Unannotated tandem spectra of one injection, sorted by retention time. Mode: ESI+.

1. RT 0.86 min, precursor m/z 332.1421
ions <- data.frame(peak_mz = c(105.0329, 106.0366, 107.0378, 112.1177, 149.0591, 149.1331, 150.0620, 151.0639, 183.0599, 290.2324),
  i = c(31, 8, 3, 3, 100, 4, 20, 6, 3, 3))

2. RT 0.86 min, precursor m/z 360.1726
ions <- data.frame(peak_mz = c(95.0907, 105.0325, 106.0352, 116.0488, 132.9790, 163.0743, 164.0779, 265.2490, 296.0977, 340.1971),
  i = c(4, 41, 6, 11, 4, 100, 12, 4, 4, 4))

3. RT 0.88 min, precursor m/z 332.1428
ions <- data.frame(peak_mz = c(105.0317, 106.0369, 113.0733, 148.9316, 149.0590, 149.9914, 150.0615, 191.1913, 296.1935, 312.8664),
  i = c(32, 6, 4, 4, 100, 4, 18, 4, 5, 4))

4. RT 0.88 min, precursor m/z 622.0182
ions <- data.frame(peak_mz = c(232.9366, 242.0019, 246.9196, 247.9314, 280.1434, 289.9368, 333.9443, 341.2246, 414.9563, 622.0266),
  i = c(9, 9, 12, 8, 9, 9, 10, 9, 8, 100))

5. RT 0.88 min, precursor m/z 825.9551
ions <- data.frame(peak_mz = c(201.9199, 238.9312, 360.8980, 427.9064, 449.9165, 457.9580, 467.9236, 469.9247, 581.9348, 822.0214),
  i = c(60, 67, 63, 81, 65, 65, 70, 81, 100, 67))

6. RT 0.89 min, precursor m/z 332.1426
ions <- data.frame(peak_mz = c(105.0321, 106.0350, 149.0592, 150.0621, 151.0671, 153.0234, 155.0765, 184.1348, 232.2088, 239.2386),
  i = c(21, 4, 100, 14, 3, 2, 2, 3, 2, 2))

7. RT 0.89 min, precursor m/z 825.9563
ions <- data.frame(peak_mz = c(263.8975, 298.9096, 321.9284, 335.9034, 337.8945, 357.9038, 447.9130, 581.9413, 693.9523, 825.9623),
  i = c(17, 8, 10, 11, 11, 14, 9, 15, 10, 100))

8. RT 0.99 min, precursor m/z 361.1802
ions <- data.frame(peak_mz = c(105.0319, 116.0512, 163.0737, 164.0764, 165.0784, 296.0428, 301.0577, 305.0281, 315.1175, 343.1479),
  i = c(32, 4, 100, 10, 4, 3, 3, 3, 3, 3))

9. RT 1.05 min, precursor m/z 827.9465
ions <- data.frame(peak_mz = c(261.9052, 262.8842, 263.9001, 337.8936, 355.9042, 357.8986, 581.9317, 583.9245, 693.9465, 825.9619),
  i = c(12, 12, 11, 11, 10, 11, 12, 11, 13, 100))

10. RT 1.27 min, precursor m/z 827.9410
ions <- data.frame(peak_mz = c(266.8802, 337.8990, 357.9046, 449.9151, 470.9015, 581.9310, 582.9380, 693.9392, 693.9931, 825.9624),
  i = c(27, 14, 13, 14, 16, 13, 15, 26, 14, 100))

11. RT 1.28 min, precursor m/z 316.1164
ions <- data.frame(peak_mz = c(97.1000, 105.0328, 125.9532, 149.0585, 150.0639, 152.0657, 163.1461, 177.0900, 191.1418, 193.1260),
  i = c(5, 30, 5, 100, 9, 5, 5, 18, 5, 5))

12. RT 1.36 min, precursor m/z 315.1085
ions <- data.frame(peak_mz = c(105.0333, 106.0343, 106.0507, 141.1103, 147.9772, 149.0587, 150.0615, 168.0919, 214.9809, 297.2345),
  i = c(24, 6, 6, 6, 6, 100, 14, 6, 6, 6))

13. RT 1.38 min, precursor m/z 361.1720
ions <- data.frame(peak_mz = c(105.0325, 106.0323, 109.0984, 112.9909, 116.0504, 163.0742, 164.0732, 179.1244, 243.9699, 303.2807),
  i = c(27, 7, 5, 4, 10, 100, 13, 4, 4, 4))

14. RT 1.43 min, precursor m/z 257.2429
ions <- data.frame(peak_mz = c(103.0747, 117.0901, 125.0972, 137.1355, 140.1177, 163.0765, 163.1512, 167.1409, 215.2003, 257.2462),
  i = c(21, 15, 14, 12, 12, 33, 14, 18, 18, 100))

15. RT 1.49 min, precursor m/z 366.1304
ions <- data.frame(peak_mz = c(111.0864, 177.9051, 183.1030, 230.0990, 239.9680, 281.1292, 319.1583, 320.1207, 347.0483, 349.8838),
  i = c(76, 96, 92, 100, 88, 76, 68, 80, 80, 88))

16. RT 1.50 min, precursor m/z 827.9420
ions <- data.frame(peak_mz = c(261.9050, 263.9069, 266.8802, 447.9100, 469.9132, 543.9525, 579.9332, 583.9304, 693.9379, 825.9646),
  i = c(12, 17, 16, 9, 15, 9, 10, 14, 13, 100))

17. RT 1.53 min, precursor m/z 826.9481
ions <- data.frame(peak_mz = c(201.9190, 229.9241, 263.8967, 335.8956, 337.8968, 427.9106, 449.9067, 469.9149, 545.9728, 581.9476),
  i = c(55, 57, 100, 84, 92, 65, 71, 73, 59, 76))

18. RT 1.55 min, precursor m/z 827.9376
ions <- data.frame(peak_mz = c(227.9237, 245.8863, 261.9053, 263.9009, 266.8835, 357.9011, 581.9320, 583.9118, 693.9335, 825.9641),
  i = c(11, 15, 10, 19, 11, 17, 13, 12, 13, 100))

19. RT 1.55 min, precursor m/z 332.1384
ions <- data.frame(peak_mz = c(105.0327, 106.0363, 129.0513, 149.0577, 150.0612, 151.0915, 191.2078, 207.0363, 277.1432, 300.1690),
  i = c(16, 7, 4, 100, 10, 4, 4, 5, 4, 6))

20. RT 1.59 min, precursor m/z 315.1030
ions <- data.frame(peak_mz = c(105.0324, 149.0572, 150.0602, 169.9892, 177.0897, 188.8973, 202.1648, 220.9896, 251.0858, 313.1635),
  i = c(35, 100, 11, 5, 11, 5, 5, 7, 6, 11))

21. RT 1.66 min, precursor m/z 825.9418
ions <- data.frame(peak_mz = c(237.9824, 245.8930, 252.9314, 263.8995, 265.8948, 299.9244, 449.9194, 467.9150, 581.9371, 822.0182),
  i = c(59, 85, 52, 76, 85, 59, 80, 74, 100, 63))

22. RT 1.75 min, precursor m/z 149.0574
ions <- data.frame(peak_mz = c(105.0323, 106.0336, 109.0962, 116.0481, 118.0334, 121.0659, 130.0083, 132.0086, 141.0606, 149.0585),
  i = c(25, 8, 4, 4, 6, 5, 5, 5, 5, 100))

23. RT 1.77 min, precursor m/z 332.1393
ions <- data.frame(peak_mz = c(92.0616, 105.0333, 137.1331, 149.0582, 150.0614, 167.0785, 248.9856, 277.1728, 303.1454, 313.0315),
  i = c(4, 24, 4, 100, 18, 4, 4, 4, 4, 4))

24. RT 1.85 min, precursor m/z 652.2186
ions <- data.frame(peak_mz = c(233.1003, 276.0123, 325.1344, 337.0614, 337.1037, 338.1075, 339.1112, 543.2582, 560.5958, 581.0970),
  i = c(9, 8, 9, 9, 100, 16, 17, 10, 10, 8))

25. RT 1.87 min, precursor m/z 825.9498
ions <- data.frame(peak_mz = c(247.8826, 319.9310, 320.9195, 337.9056, 355.9100, 357.9088, 358.8885, 375.9105, 581.9259, 825.9617),
  i = c(8, 14, 11, 10, 9, 12, 9, 9, 9, 100))

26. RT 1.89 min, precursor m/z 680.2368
ions <- data.frame(peak_mz = c(233.0941, 240.9265, 261.1010, 337.1032, 338.1048, 338.9657, 365.1343, 366.1339, 383.1377, 399.1721),
  i = c(8, 8, 8, 50, 21, 8, 100, 18, 10, 8))

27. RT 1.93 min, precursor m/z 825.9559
ions <- data.frame(peak_mz = c(243.1164, 254.9248, 263.9022, 337.8965, 338.0074, 447.9138, 449.9151, 469.9149, 581.9241, 825.9608),
  i = c(9, 15, 20, 10, 9, 12, 13, 14, 10, 100))

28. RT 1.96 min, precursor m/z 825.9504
ions <- data.frame(peak_mz = c(175.9928, 213.0524, 247.9357, 263.8986, 335.8943, 337.9048, 339.8924, 447.9210, 467.9203, 581.9416),
  i = c(58, 58, 79, 81, 74, 65, 100, 67, 65, 65))

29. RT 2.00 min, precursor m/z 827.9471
ions <- data.frame(peak_mz = c(99.9932, 245.8931, 263.9009, 339.8967, 355.9111, 396.0798, 581.9368, 693.9399, 825.9612, 827.9545),
  i = c(10, 11, 15, 32, 13, 10, 12, 13, 100, 31))

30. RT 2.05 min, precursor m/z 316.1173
ions <- data.frame(peak_mz = c(105.0320, 106.0368, 149.0590, 149.1135, 150.0622, 177.0892, 257.1421, 263.0966, 271.0012, 314.1699),
  i = c(22, 6, 100, 5, 23, 17, 5, 5, 5, 6))

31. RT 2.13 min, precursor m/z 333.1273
ions <- data.frame(peak_mz = c(105.0325, 122.0369, 137.0587, 149.0584, 150.0616, 167.0667, 168.0711, 249.1080, 256.0529, 258.2528),
  i = c(18, 4, 13, 100, 13, 6, 4, 4, 4, 5))

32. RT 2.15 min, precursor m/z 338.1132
ions <- data.frame(peak_mz = c(109.0651, 128.0593, 151.0939, 167.0392, 207.2164, 217.0731, 277.2589, 286.0138, 315.1598, 336.0948),
  i = c(82, 71, 79, 100, 75, 79, 82, 93, 82, 86))

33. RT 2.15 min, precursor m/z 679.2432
ions <- data.frame(peak_mz = c(265.0837, 331.2176, 337.1032, 364.2606, 365.1324, 366.1387, 367.1464, 395.1072, 569.2909, 677.1475),
  i = c(7, 7, 45, 8, 100, 23, 7, 9, 7, 7))

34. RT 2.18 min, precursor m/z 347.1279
ions <- data.frame(peak_mz = c(95.0115, 110.0325, 125.0586, 127.0363, 139.0372, 153.0531, 154.0589, 163.0759, 185.0795, 186.0838),
  i = c(5, 5, 13, 5, 10, 16, 5, 5, 100, 13))

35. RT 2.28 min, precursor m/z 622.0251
ions <- data.frame(peak_mz = c(283.1495, 287.0234, 337.1025, 338.1005, 365.1398, 366.1389, 393.9857, 399.9831, 540.0081, 622.0264),
  i = c(12, 11, 26, 11, 22, 11, 11, 11, 15, 100))

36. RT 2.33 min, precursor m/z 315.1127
ions <- data.frame(peak_mz = c(105.0333, 149.0578, 150.0630, 182.0980, 209.0291, 219.2078, 264.1070, 279.1291, 283.1494, 313.1623),
  i = c(22, 100, 17, 6, 6, 6, 6, 6, 5, 13))

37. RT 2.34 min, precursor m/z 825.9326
ions <- data.frame(peak_mz = c(245.8903, 337.8990, 339.9474, 358.8874, 359.0240, 362.9071, 470.2025, 579.9261, 581.9343, 821.9944),
  i = c(58, 76, 42, 44, 41, 41, 41, 42, 100, 48))

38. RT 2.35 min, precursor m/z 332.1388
ions <- data.frame(peak_mz = c(105.0317, 106.0370, 149.0588, 150.0627, 151.0659, 159.9645, 175.1182, 193.0541, 273.0687, 313.1968),
  i = c(20, 8, 100, 12, 9, 5, 5, 5, 6, 6))

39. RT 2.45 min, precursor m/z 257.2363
ions <- data.frame(peak_mz = c(95.0859, 105.0294, 117.0914, 140.9922, 167.1388, 181.0800, 198.0810, 213.0293, 239.2539, 255.1169),
  i = c(53, 91, 53, 57, 53, 53, 57, 53, 62, 100))

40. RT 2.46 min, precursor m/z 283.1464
ions <- data.frame(peak_mz = c(123.0383, 125.0940, 139.1122, 197.0079, 248.2427, 251.1279, 265.1381, 265.2456, 281.1338, 283.1500),
  i = c(7, 8, 6, 6, 7, 6, 14, 10, 41, 100))

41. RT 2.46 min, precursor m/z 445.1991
ions <- data.frame(peak_mz = c(147.0788, 158.0818, 175.0725, 199.1155, 235.1310, 247.1329, 265.1432, 266.1443, 279.0262, 443.3413),
  i = c(7, 7, 9, 7, 17, 23, 100, 9, 7, 7))

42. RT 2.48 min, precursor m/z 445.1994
ions <- data.frame(peak_mz = c(111.0438, 129.0693, 185.0964, 217.1226, 235.1274, 247.1311, 248.1324, 265.1425, 266.1475, 283.1476),
  i = c(8, 7, 5, 8, 8, 26, 9, 100, 21, 8))

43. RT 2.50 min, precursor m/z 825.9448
ions <- data.frame(peak_mz = c(303.1108, 349.2182, 358.9563, 505.1369, 507.9694, 539.1859, 569.1011, 619.1751, 745.6569, 822.0244),
  i = c(90, 76, 76, 93, 79, 93, 79, 79, 83, 100))

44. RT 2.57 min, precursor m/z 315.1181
ions <- data.frame(peak_mz = c(105.0325, 149.0590, 150.0621, 154.0555, 175.0735, 177.0913, 229.0686, 269.1194, 281.1414, 313.1572),
  i = c(26, 100, 18, 8, 9, 9, 8, 9, 9, 20))

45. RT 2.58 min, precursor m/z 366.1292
ions <- data.frame(peak_mz = c(138.0613, 141.0181, 150.0643, 201.0863, 234.1214, 250.0346, 305.0870, 307.1428, 334.0604, 347.1407),
  i = c(38, 35, 41, 41, 100, 40, 41, 38, 40, 41))

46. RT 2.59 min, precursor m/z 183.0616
ions <- data.frame(peak_mz = c(95.0486, 97.9664, 123.0428, 140.0462, 153.0544, 155.0696, 156.0360, 159.9709, 181.0498, 183.0629),
  i = c(28, 12, 100, 31, 15, 59, 15, 12, 16, 32))

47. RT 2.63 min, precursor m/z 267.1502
ions <- data.frame(peak_mz = c(104.0662, 127.0568, 187.0769, 221.1155, 235.0943, 248.1353, 249.1103, 250.1174, 265.1019, 265.1385),
  i = c(28, 28, 25, 31, 26, 30, 100, 58, 30, 83))

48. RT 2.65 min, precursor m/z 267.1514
ions <- data.frame(peak_mz = c(109.0991, 159.0781, 161.0527, 173.0592, 205.0829, 249.1098, 250.1157, 251.1239, 265.1401, 267.1551),
  i = c(5, 5, 5, 7, 6, 59, 16, 6, 20, 100))

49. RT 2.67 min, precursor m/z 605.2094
ions <- data.frame(peak_mz = c(106.0383, 249.1131, 250.1149, 267.1509, 291.1171, 292.1295, 365.1330, 602.2297, 603.2095, 605.2159),
  i = c(8, 12, 17, 13, 9, 13, 11, 9, 19, 100))

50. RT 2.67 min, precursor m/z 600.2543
ions <- data.frame(peak_mz = c(159.0777, 187.0724, 217.0841, 249.1107, 250.1118, 251.1224, 261.1107, 267.1216, 268.1239, 337.1042),
  i = c(10, 11, 9, 100, 29, 11, 10, 55, 20, 10))

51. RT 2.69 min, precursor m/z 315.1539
ions <- data.frame(peak_mz = c(105.0325, 107.0460, 149.0592, 150.0609, 177.0884, 199.1008, 237.0889, 279.1359, 280.1399, 295.0858),
  i = c(29, 10, 100, 11, 11, 10, 11, 15, 14, 11))

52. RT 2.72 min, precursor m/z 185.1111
ions <- data.frame(peak_mz = c(97.9693, 113.9608, 123.0405, 123.0824, 137.0959, 173.0459, 174.0700, 176.0799, 183.1042, 185.1142),
  i = c(8, 13, 7, 7, 8, 6, 6, 6, 6, 100))

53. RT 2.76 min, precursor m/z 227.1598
ions <- data.frame(peak_mz = c(109.1006, 123.0775, 149.1281, 151.1099, 175.0373, 176.0412, 191.1376, 207.0642, 208.0672, 209.1507),
  i = c(37, 21, 15, 25, 59, 16, 18, 100, 14, 33))

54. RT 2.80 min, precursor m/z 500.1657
ions <- data.frame(peak_mz = c(123.0405, 153.0497, 181.0484, 214.0665, 261.1140, 301.0996, 325.0932, 337.1042, 343.1021, 471.0912),
  i = c(8, 14, 100, 7, 7, 10, 20, 39, 33, 8))

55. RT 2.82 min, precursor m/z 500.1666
ions <- data.frame(peak_mz = c(153.0540, 181.0493, 182.0514, 185.1127, 191.1308, 325.0887, 337.1022, 343.1013, 344.1012, 490.1685),
  i = c(18, 100, 24, 9, 9, 13, 32, 17, 13, 9))

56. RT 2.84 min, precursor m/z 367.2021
ions <- data.frame(peak_mz = c(123.1177, 187.0328, 285.2758, 287.1582, 295.1677, 329.1540, 338.9037, 365.1339, 365.1901, 365.2289),
  i = c(5, 4, 4, 4, 4, 4, 4, 100, 12, 4))

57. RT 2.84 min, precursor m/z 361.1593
ions <- data.frame(peak_mz = c(105.0323, 105.0701, 163.0741, 164.0781, 181.0829, 189.0902, 214.0810, 233.1155, 254.0907, 361.1604),
  i = c(25, 7, 100, 23, 17, 12, 7, 7, 8, 9))

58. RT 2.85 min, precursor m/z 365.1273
ions <- data.frame(peak_mz = c(125.1333, 137.0574, 152.0460, 164.9795, 165.0945, 167.0545, 302.0421, 344.1318, 363.1847, 363.2177),
  i = c(48, 100, 52, 50, 48, 58, 54, 52, 60, 50))

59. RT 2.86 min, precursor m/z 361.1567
ions <- data.frame(peak_mz = c(103.0494, 105.0323, 106.0362, 116.0540, 133.0820, 163.0744, 164.0778, 207.1009, 285.1501, 359.1608),
  i = c(9, 39, 12, 17, 11, 100, 21, 11, 8, 8))

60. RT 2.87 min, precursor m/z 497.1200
ions <- data.frame(peak_mz = c(107.0458, 153.0542, 181.0471, 182.0470, 199.0600, 297.1520, 325.0916, 337.1012, 343.1008, 344.1158),
  i = c(22, 18, 100, 11, 24, 13, 21, 38, 47, 13))

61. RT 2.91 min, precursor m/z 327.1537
ions <- data.frame(peak_mz = c(137.0593, 163.0743, 164.0760, 181.0494, 285.2767, 286.2797, 295.1290, 303.2888, 325.1634, 327.1579),
  i = c(41, 41, 15, 15, 100, 17, 20, 28, 28, 36))

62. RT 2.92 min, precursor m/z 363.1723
ions <- data.frame(peak_mz = c(122.0361, 133.0607, 137.0585, 147.0466, 163.0732, 164.0748, 185.1153, 215.1062, 295.1317, 329.1655),
  i = c(35, 23, 100, 28, 68, 31, 20, 19, 19, 23))

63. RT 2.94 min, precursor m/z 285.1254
ions <- data.frame(peak_mz = c(99.0433, 105.0335, 125.0588, 135.1128, 167.1434, 251.1300, 261.0419, 263.0795, 283.1503, 285.1295),
  i = c(4, 3, 6, 4, 5, 3, 4, 4, 7, 100))

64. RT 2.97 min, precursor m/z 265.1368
ions <- data.frame(peak_mz = c(115.0505, 190.0616, 203.0657, 205.0859, 206.0870, 209.1192, 249.1414, 263.0789, 263.1267, 265.1383),
  i = c(16, 19, 19, 21, 20, 27, 18, 16, 26, 100))

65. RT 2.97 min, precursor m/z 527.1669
ions <- data.frame(peak_mz = c(153.0546, 181.0484, 182.0530, 185.0796, 199.0587, 313.0972, 325.0925, 337.1045, 343.1017, 365.1342),
  i = c(15, 100, 12, 20, 12, 14, 22, 24, 26, 20))

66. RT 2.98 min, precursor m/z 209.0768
ions <- data.frame(peak_mz = c(123.0816, 131.0472, 131.0852, 145.0260, 149.0578, 177.0539, 181.0815, 191.0667, 207.1392, 209.0792),
  i = c(17, 15, 15, 16, 54, 89, 24, 46, 21, 100))

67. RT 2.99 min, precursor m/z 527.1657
ions <- data.frame(peak_mz = c(125.0611, 153.0521, 181.0479, 185.0829, 199.0591, 325.0842, 337.1022, 343.1028, 344.1064, 365.1311),
  i = c(18, 14, 100, 15, 13, 17, 18, 13, 19, 18))

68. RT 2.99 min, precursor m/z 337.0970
ions <- data.frame(peak_mz = c(135.0782, 136.1153, 156.0610, 168.0713, 211.1242, 229.1169, 283.1497, 293.2241, 301.1579, 335.2172),
  i = c(53, 53, 53, 51, 51, 65, 53, 56, 53, 100))

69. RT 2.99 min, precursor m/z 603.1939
ions <- data.frame(peak_mz = c(124.0527, 167.0663, 168.8867, 244.0630, 309.2792, 312.0230, 352.1224, 365.1353, 376.0263, 415.1637),
  i = c(45, 51, 53, 47, 53, 55, 55, 100, 49, 90))

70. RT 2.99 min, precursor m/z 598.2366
ions <- data.frame(peak_mz = c(145.0665, 167.0691, 173.0537, 181.0467, 205.0858, 206.0912, 217.0833, 235.0945, 265.1045, 401.1566),
  i = c(15, 14, 16, 18, 25, 18, 23, 36, 100, 48))

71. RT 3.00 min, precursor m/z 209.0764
ions <- data.frame(peak_mz = c(103.0528, 105.0308, 145.0264, 149.0585, 153.0530, 177.0534, 178.0568, 181.0848, 191.0703, 209.0800),
  i = c(12, 15, 20, 20, 15, 100, 16, 32, 32, 94))

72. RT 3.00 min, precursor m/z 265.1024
ions <- data.frame(peak_mz = c(115.0512, 145.0639, 155.0578, 173.0590, 190.0623, 191.1069, 205.0842, 209.1144, 217.0841, 249.1496),
  i = c(34, 40, 33, 79, 49, 29, 100, 38, 72, 30))

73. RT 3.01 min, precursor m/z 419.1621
ions <- data.frame(peak_mz = c(145.0633, 173.0579, 190.0604, 205.0848, 217.0844, 235.0946, 265.1053, 351.1220, 383.1462, 401.1590),
  i = c(27, 24, 24, 100, 48, 42, 37, 25, 37, 24))

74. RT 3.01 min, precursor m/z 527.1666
ions <- data.frame(peak_mz = c(125.0578, 139.0372, 153.0539, 181.0477, 182.0532, 185.0828, 199.0588, 325.0855, 337.1059, 343.0997),
  i = c(10, 11, 15, 100, 24, 11, 10, 13, 11, 16))

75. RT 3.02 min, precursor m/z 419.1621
ions <- data.frame(peak_mz = c(117.0686, 145.0643, 167.0695, 190.0636, 205.0850, 206.0865, 217.0847, 235.0961, 247.0973, 265.1068),
  i = c(27, 41, 52, 29, 100, 27, 67, 64, 34, 43))

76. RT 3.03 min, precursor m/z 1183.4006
ions <- data.frame(peak_mz = c(175.1130, 441.1495, 475.1216, 603.2049, 603.3006, 604.2088, 605.2075, 607.2412, 912.0169, 1183.4159),
  i = c(7, 13, 7, 100, 7, 28, 9, 7, 8, 9))

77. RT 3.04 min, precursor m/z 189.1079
ions <- data.frame(peak_mz = c(93.0668, 97.0994, 107.0847, 125.0946, 126.0985, 143.1043, 153.0914, 171.0999, 172.1026, 189.1104),
  i = c(8, 16, 24, 100, 21, 11, 10, 43, 12, 51))

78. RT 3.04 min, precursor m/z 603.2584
ions <- data.frame(peak_mz = c(209.0466, 227.0567, 245.0693, 263.0789, 265.1387, 365.1325, 415.1621, 416.1653, 417.1614, 433.1726),
  i = c(10, 24, 39, 45, 7, 9, 100, 32, 7, 8))

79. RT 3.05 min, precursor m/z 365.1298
ions <- data.frame(peak_mz = c(125.0600, 125.0956, 127.0421, 137.0577, 148.1101, 150.0253, 181.0800, 361.2048, 363.1437, 365.1351),
  i = c(4, 3, 4, 10, 4, 3, 3, 4, 4, 100))

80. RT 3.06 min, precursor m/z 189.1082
ions <- data.frame(peak_mz = c(97.0991, 107.0839, 111.0794, 125.0942, 126.0967, 133.0982, 135.0783, 153.0896, 171.1002, 172.1005),
  i = c(53, 12, 8, 100, 22, 11, 18, 16, 46, 13))

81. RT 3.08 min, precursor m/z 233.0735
ions <- data.frame(peak_mz = c(140.9638, 148.0497, 158.0867, 165.9950, 168.0918, 187.0643, 197.1140, 215.1295, 224.0858, 233.0769),
  i = c(9, 7, 8, 13, 9, 7, 7, 8, 8, 100))

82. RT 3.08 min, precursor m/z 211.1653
ions <- data.frame(peak_mz = c(105.0335, 105.0672, 125.1312, 147.0764, 149.0587, 150.0600, 172.0692, 175.1487, 177.0574, 200.1598),
  i = c(51, 6, 6, 5, 100, 23, 5, 7, 5, 5))

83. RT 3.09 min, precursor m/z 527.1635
ions <- data.frame(peak_mz = c(125.0615, 153.0532, 181.0494, 182.0514, 185.0789, 233.0786, 301.0996, 325.0837, 331.1488, 343.1003),
  i = c(16, 14, 100, 28, 14, 16, 13, 14, 11, 10))

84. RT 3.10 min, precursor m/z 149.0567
ions <- data.frame(peak_mz = c(105.0332, 105.0702, 106.0328, 106.9987, 107.0434, 128.0211, 149.0585),
  i = c(40, 2, 3, 2, 2, 2, 100))

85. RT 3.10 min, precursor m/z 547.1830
ions <- data.frame(peak_mz = c(115.9594, 181.0490, 185.0775, 198.0474, 233.0773, 335.1796, 337.1027, 338.1021, 359.1221, 547.1776),
  i = c(4, 10, 6, 4, 8, 6, 100, 27, 4, 4))

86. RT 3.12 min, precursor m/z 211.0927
ions <- data.frame(peak_mz = c(105.0327, 106.0367, 149.0586, 150.0617, 211.0932),
  i = c(46, 5, 100, 11, 2))

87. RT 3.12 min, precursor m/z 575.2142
ions <- data.frame(peak_mz = c(215.0169, 233.0788, 235.0625, 337.1092, 340.1641, 363.0496, 365.1337, 366.1396, 367.2799, 381.0417),
  i = c(6, 10, 5, 5, 4, 5, 100, 15, 4, 6))

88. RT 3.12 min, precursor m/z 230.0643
ions <- data.frame(peak_mz = c(105.0334, 106.0358, 149.0585, 150.0617, 160.9872, 201.0723, 211.0958, 212.1004, 214.0957, 230.0665),
  i = c(30, 9, 100, 15, 6, 5, 55, 19, 5, 19))

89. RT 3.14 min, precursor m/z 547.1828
ions <- data.frame(peak_mz = c(181.0481, 185.0803, 228.0858, 233.0804, 326.0997, 337.1025, 338.1074, 339.1054, 393.0866, 413.0833),
  i = c(23, 11, 5, 12, 6, 100, 25, 7, 4, 4))

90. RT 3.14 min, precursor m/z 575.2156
ions <- data.frame(peak_mz = c(233.0755, 234.0795, 263.1227, 337.1016, 363.0400, 365.1339, 365.1937, 366.1389, 367.1382, 381.0535),
  i = c(21, 6, 6, 7, 5, 100, 6, 29, 5, 8))

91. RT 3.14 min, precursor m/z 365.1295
ions <- data.frame(peak_mz = c(107.0481, 115.0523, 127.0714, 149.0238, 181.0748, 219.0962, 248.1388, 267.0942, 342.1765, 363.1844),
  i = c(52, 52, 44, 42, 50, 46, 100, 100, 44, 52))

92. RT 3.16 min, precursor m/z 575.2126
ions <- data.frame(peak_mz = c(139.1146, 233.0783, 287.0909, 289.1562, 365.1353, 365.1871, 366.1370, 367.1423, 381.0465, 444.6914),
  i = c(7, 33, 7, 7, 100, 9, 36, 10, 12, 7))

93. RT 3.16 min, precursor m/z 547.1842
ions <- data.frame(peak_mz = c(93.0332, 181.0457, 233.0774, 234.0758, 335.1786, 337.1035, 338.1065, 339.1052, 343.1007, 526.9984),
  i = c(7, 20, 24, 10, 8, 100, 17, 7, 7, 8))

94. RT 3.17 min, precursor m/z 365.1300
ions <- data.frame(peak_mz = c(104.0577, 137.0591, 143.0916, 208.0789, 307.1360, 309.1653, 309.2049, 349.2014, 363.2559, 365.1348),
  i = c(4, 6, 4, 4, 4, 5, 4, 4, 4, 100))

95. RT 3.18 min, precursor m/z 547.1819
ions <- data.frame(peak_mz = c(107.0851, 181.0497, 185.0813, 215.1355, 233.0757, 335.1815, 336.1898, 337.1032, 338.1064, 339.1145),
  i = c(5, 13, 6, 4, 15, 9, 6, 100, 22, 8))

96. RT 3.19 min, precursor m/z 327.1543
ions <- data.frame(peak_mz = c(133.0653, 137.0576, 137.1332, 163.0754, 267.2655, 285.2784, 286.2798, 295.1314, 303.2852, 325.1978),
  i = c(20, 37, 21, 20, 27, 94, 22, 31, 14, 100))

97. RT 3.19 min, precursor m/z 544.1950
ions <- data.frame(peak_mz = c(125.0581, 153.0524, 181.0484, 182.0500, 185.0792, 199.0607, 335.1813, 337.1013, 343.1019, 507.4951),
  i = c(11, 12, 68, 11, 21, 14, 15, 100, 29, 12))

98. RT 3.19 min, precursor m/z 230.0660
ions <- data.frame(peak_mz = c(105.0323, 106.0366, 123.0418, 149.0581, 150.0636, 151.0637, 201.0667, 211.0953, 212.1336, 230.0680),
  i = c(46, 6, 5, 100, 13, 8, 5, 83, 5, 28))

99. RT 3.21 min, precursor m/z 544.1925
ions <- data.frame(peak_mz = c(153.0541, 181.0483, 182.0525, 185.0794, 199.0591, 233.0771, 337.1044, 338.1073, 343.1000, 344.1051),
  i = c(9, 100, 9, 19, 11, 9, 63, 5, 32, 5))

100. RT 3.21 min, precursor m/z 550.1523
ions <- data.frame(peak_mz = c(193.1897, 233.0781, 234.0850, 242.0762, 251.1647, 319.1078, 337.1022, 337.1626, 338.1058, 550.1582),
  i = c(6, 22, 8, 6, 6, 6, 100, 11, 42, 20))

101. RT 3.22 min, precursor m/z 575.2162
ions <- data.frame(peak_mz = c(165.0180, 215.0183, 233.0757, 234.0850, 285.0609, 287.0553, 363.0278, 365.1338, 366.1371, 381.0439),
  i = c(5, 8, 15, 5, 5, 7, 8, 100, 20, 15))

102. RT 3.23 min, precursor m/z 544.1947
ions <- data.frame(peak_mz = c(181.0492, 182.0519, 185.0775, 199.0589, 233.0780, 234.0815, 337.1045, 343.0953, 480.4749, 498.4926),
  i = c(49, 10, 13, 16, 13, 10, 100, 19, 10, 12))

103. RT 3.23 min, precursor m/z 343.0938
ions <- data.frame(peak_mz = c(105.0316, 153.0234, 163.0740, 181.0464, 183.0627, 185.1371, 191.1804, 199.0583, 239.1156, 299.1675),
  i = c(59, 9, 100, 11, 9, 9, 11, 9, 9, 10))

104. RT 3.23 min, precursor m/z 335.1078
ions <- data.frame(peak_mz = c(105.0311, 105.0702, 107.0913, 149.0591, 150.0622, 197.0092, 230.0685, 267.0501, 295.0513, 335.1097),
  i = c(43, 19, 17, 38, 25, 19, 100, 25, 15, 20))

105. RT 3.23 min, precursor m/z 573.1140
ions <- data.frame(peak_mz = c(184.0728, 233.0757, 285.0565, 363.0312, 363.1776, 365.1342, 366.1380, 367.1394, 381.0467, 403.1866),
  i = c(8, 11, 9, 10, 7, 100, 18, 7, 14, 6))

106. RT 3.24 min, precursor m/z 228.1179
ions <- data.frame(peak_mz = c(105.0325, 127.1162, 135.1198, 149.0591, 150.0633, 151.0651, 163.1106, 191.0993, 210.1576, 211.0937),
  i = c(32, 2, 3, 100, 20, 3, 3, 3, 3, 6))

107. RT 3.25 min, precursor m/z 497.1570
ions <- data.frame(peak_mz = c(125.0579, 151.0373, 153.0521, 169.0482, 185.0803, 233.0732, 279.1369, 295.0799, 298.1470, 313.0911),
  i = c(13, 100, 15, 24, 41, 15, 28, 21, 16, 30))

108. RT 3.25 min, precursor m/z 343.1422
ions <- data.frame(peak_mz = c(105.0327, 111.0801, 144.0947, 163.0735, 164.0782, 173.1150, 205.1183, 209.1213, 269.1522, 311.2298),
  i = c(32, 13, 9, 100, 22, 9, 11, 9, 9, 9))

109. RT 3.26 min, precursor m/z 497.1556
ions <- data.frame(peak_mz = c(151.0384, 152.0424, 153.0566, 169.0480, 185.0808, 227.0898, 251.0984, 295.0808, 313.0903, 495.2556),
  i = c(100, 11, 13, 23, 22, 9, 9, 16, 38, 19))

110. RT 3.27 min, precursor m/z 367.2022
ions <- data.frame(peak_mz = c(141.0890, 195.0594, 195.0947, 217.0615, 219.0903, 251.1222, 341.1474, 365.1342, 365.1921, 367.2063),
  i = c(5, 5, 7, 5, 5, 10, 5, 100, 13, 38))

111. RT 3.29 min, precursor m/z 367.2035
ions <- data.frame(peak_mz = c(165.0869, 243.1004, 251.1260, 259.2060, 265.1454, 309.1662, 365.1348, 365.1904, 365.2271, 367.2080),
  i = c(6, 9, 11, 5, 6, 8, 100, 11, 6, 28))

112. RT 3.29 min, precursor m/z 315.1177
ions <- data.frame(peak_mz = c(99.0453, 105.0324, 107.0481, 149.0581, 150.0607, 177.0927, 187.1131, 241.0822, 279.1351, 313.1631),
  i = c(11, 28, 15, 100, 25, 10, 9, 10, 18, 15))

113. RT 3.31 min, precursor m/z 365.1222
ions <- data.frame(peak_mz = c(105.0722, 155.0913, 164.0743, 195.0997, 243.1018, 251.1249, 252.1307, 291.1588, 293.2057, 309.1631),
  i = c(34, 35, 33, 34, 37, 100, 37, 42, 34, 74))

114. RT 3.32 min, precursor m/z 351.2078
ions <- data.frame(peak_mz = c(117.0720, 201.0920, 209.0646, 235.0910, 293.1395, 308.1403, 333.1985, 342.1359, 349.1671, 351.2122),
  i = c(8, 10, 10, 23, 8, 8, 13, 8, 10, 100))

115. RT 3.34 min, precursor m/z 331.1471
ions <- data.frame(peak_mz = c(105.0311, 149.0582, 150.0586, 151.0747, 213.1070, 253.1207, 255.1006, 277.1773, 287.1288, 307.1440),
  i = c(23, 100, 13, 8, 6, 7, 9, 5, 5, 8))

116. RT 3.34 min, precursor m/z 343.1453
ions <- data.frame(peak_mz = c(105.0328, 125.0934, 163.0751, 164.0757, 173.0852, 290.0765, 291.1911, 293.1784, 341.1437, 341.1959),
  i = c(28, 11, 100, 22, 11, 11, 12, 17, 11, 11))

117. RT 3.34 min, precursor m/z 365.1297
ions <- data.frame(peak_mz = c(100.9319, 126.0983, 149.0917, 167.0663, 225.1228, 243.0940, 251.1239, 309.1611, 363.0020, 365.1335),
  i = c(4, 4, 4, 4, 4, 5, 7, 7, 4, 100))

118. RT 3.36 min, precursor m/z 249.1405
ions <- data.frame(peak_mz = c(117.0935, 136.0052, 165.0894, 179.0737, 188.0701, 191.0813, 195.1398, 214.0706, 219.0901, 231.1284),
  i = c(63, 59, 100, 73, 61, 63, 61, 81, 59, 81))

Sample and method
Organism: Homo sapiens
Acquired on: maXis
Material: skin swab
Study: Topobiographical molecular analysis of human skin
